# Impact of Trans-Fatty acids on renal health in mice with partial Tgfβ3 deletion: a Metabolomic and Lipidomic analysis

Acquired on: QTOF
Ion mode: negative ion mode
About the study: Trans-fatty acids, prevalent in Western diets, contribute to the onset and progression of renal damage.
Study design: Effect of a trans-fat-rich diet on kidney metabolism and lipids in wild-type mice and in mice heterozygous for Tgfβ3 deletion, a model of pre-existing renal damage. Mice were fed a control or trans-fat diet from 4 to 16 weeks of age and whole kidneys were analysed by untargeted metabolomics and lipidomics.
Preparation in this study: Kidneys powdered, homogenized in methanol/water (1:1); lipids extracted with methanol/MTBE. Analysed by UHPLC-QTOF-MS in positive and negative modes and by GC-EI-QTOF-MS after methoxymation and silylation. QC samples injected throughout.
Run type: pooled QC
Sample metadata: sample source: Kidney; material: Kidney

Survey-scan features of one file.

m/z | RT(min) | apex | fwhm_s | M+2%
321.891 | 25.92 | 1.0e3 | 13 | -
618.786 | 25.92 | 9.3e2 | 6 | -
912.939 | 25.94 | 1.2e3 | 163 | -
291.884 | 25.94 | 1.0e3 | 68 | -
1049.934 | 25.94 | 9.3e2 | 24 | -
392.885 | 25.96 | 1.2e3 | 7 | -
336.864 | 25.97 | 1.7e3 | 21 | -
90.904 | 25.99 | 3.0e3 | 206 | -
874.941 | 25.99 | 1.5e3 | 665 | -
974.933 | 25.99 | 1.2e3 | 693 | -
806.960 | 26.01 | 1.3e3 | 61 | -
305.866 | 26.01 | 9.9e2 | 9 | -
412.981 | 26.01 | 9.8e2 | 19 | -
514.892 | 26.02 | 1.7e3 | 432 | -
246.936 | 26.02 | 1.1e3 | 165 | -
229.917 | 26.04 | 1.0e3 | 51 | -
303.912 | 26.04 | 9.4e2 | 9 | -
180.913 | 26.09 | 1.6e3 | 6 | -
556.814 | 26.09 | 1.1e3 | 220 | -
207.922 | 26.09 | 1.0e3 | 17 | -
262.911 | 26.11 | 9.9e2 | 29 | -
224.997 | 26.11 | 9.9e2 | 21 | -
296.989 | 26.11 | 9.7e2 | 11 | -
539.896 | 26.12 | 1.1e3 | 302 | -
308.907 | 26.12 | 1.1e3 | 6 | -
303.882 | 26.14 | 1.0e3 | 13 | -
265.970 | 26.16 | 1.2e3 | 30 | -
299.934 | 26.16 | 1.2e3 | 18 | -
148.952 | 26.16 | 1.1e3 | 52 | -
166.866 | 26.17 | 9.4e2 | 19 | -
370.001 | 26.17 | 9.3e2 | 19 | -
61.989 | 26.21 | 1.5e3 | 238 | -
254.935 | 26.21 | 1.3e3 | 11 | -
375.951 | 26.21 | 1.1e3 | 11 | -
179.013 | 26.21 | 1.0e3 | 27 | -
141.889 | 26.21 | 1.0e3 | 40 | -
373.954 | 26.22 | 2.2e3 | 14 | -
310.962 | 26.22 | 1.1e3 | 30 | -
355.028 | 26.24 | 1.1e3 | 15 | -
540.821 | 26.24 | 1.1e3 | 211 | -
